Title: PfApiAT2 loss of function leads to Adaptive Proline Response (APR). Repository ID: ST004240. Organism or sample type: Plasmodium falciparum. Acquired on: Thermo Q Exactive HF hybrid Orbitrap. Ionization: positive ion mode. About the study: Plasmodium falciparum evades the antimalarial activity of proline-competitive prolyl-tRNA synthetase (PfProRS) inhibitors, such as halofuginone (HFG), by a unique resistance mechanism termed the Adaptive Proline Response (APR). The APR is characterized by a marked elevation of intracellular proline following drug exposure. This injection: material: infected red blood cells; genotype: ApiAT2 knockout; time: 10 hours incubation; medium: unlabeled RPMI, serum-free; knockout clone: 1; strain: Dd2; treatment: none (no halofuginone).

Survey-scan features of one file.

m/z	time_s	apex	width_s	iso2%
86.096	281	4.1e5	2	-
212.074	281	3.2e5	18	-
187.219	281	1.4e6	2	-
359.305	282	3.2e5	5	-
320.294	282	2.6e5	4	-
350.305	282	7.4e5	11	-
187.218	283	1.4e6	1	-
407.412	283	2.0e6	11	38
377.145	283	7.5e5	11	-
368.424	283	6.5e5	6	-
128.143	283	5.6e5	5	-
185.934	283	5.4e5	11	-
349.292	283	5.0e5	4	-
760.582	283	4.9e5	5	-
186.512	283	4.9e5	11	-
142.159	283	4.2e5	4	-
286.273	283	3.6e5	3	-
351.308	283	2.9e5	6	-
272.294	283	2.6e5	5	-
330.300	284	1.2e6	5	-
348.289	284	1.7e6	12	-
86.095	284	9.0e5	4	-
200.237	284	4.5e5	6	-
114.127	284	3.0e5	4	-
188.221	284	3.4e5	11	-
149.023	284	3.1e5	2	-
184.206	284	2.9e5	6	-
116.034	285	1.2e6	2	-
186.214	285	3.1e6	3	-
339.288	285	3.2e5	3	-
102.128	286	2.1e6	7	-
139.050	286	6.9e5	3	-
338.341	286	6.7e5	2	-
98.512	286	4.9e5	3	-
104.107	286	5.3e5	2	-
230.247	286	5.1e5	5	-
110.020	286	3.1e5	3	-
274.273	286	3.1e5	6	-
316.320	287	3.7e6	6	-
244.263	287	9.2e5	5	-
71.081	287	3.6e5	7	-
312.362	287	3.1e5	9	-
501.053	287	2.7e5	1	-
88.039	287	2.9e6	3	-
102.128	287	2.3e6	1	-
74.024	287	9.1e5	2	-
116.034	288	3.3e6	4	-
228.268	288	1.1e6	9	-
131.045	288	1.1e6	6	-
218.211	288	5.5e5	9	-
200.201	288	9.1e5	9	-
381.253	288	2.6e5	3	-
102.128	289	2.7e6	2	-
75.100	289	3.8e5	4	-
367.237	289	3.6e5	3	-
123.081	289	2.5e5	10	-
239.148	289	9.8e5	9	-
74.024	289	9.0e5	2	-
88.039	289	3.2e6	2	-
135.048	289	1.2e6	7	-
199.032	289	1.0e6	5	-
164.056	290	1.9e6	7	-
144.982	290	1.2e6	12	-
246.042	290	2.8e5	6	-
160.043	290	2.8e5	6	-
214.099	290	2.7e5	7	-
169.069	290	1.3e6	7	-
336.316	290	2.8e5	1	-
251.046	290	2.8e5	3	-
151.058	290	1.4e6	7	-
116.034	290	2.6e6	4	-
146.980	290	6.3e5	9	-
138.049	291	1.7e6	1	-
198.097	292	3.8e5	7	-
88.039	292	2.4e6	3	-
83.060	292	5.2e5	12	-
214.100	292	2.7e5	4	-
102.128	292	2.9e6	3	-
138.042	292	1.2e6	2	-
230.140	292	2.0e6	11	-
298.310	292	1.6e6	9	-
124.087	292	1.6e6	1	-
338.049	292	1.1e6	6	-
340.046	292	9.7e5	4	-
158.096	292	9.0e5	3	-
446.053	292	6.3e5	11	-
444.056	292	6.1e5	9	-
336.052	292	6.0e5	4	-
448.050	292	4.6e5	2	-
713.065	292	3.9e5	2	-
261.130	292	3.4e5	9	-
342.043	292	3.3e5	3	-
300.325	292	3.2e5	9	-
715.062	292	3.2e5	4	-
144.138	292	3.0e5	9	-
711.068	292	2.9e5	2	-
139.123	292	2.8e5	11	-
179.040	292	2.7e5	12	-
391.053	292	2.6e5	2	-
102.128	294	3.1e6	2	-
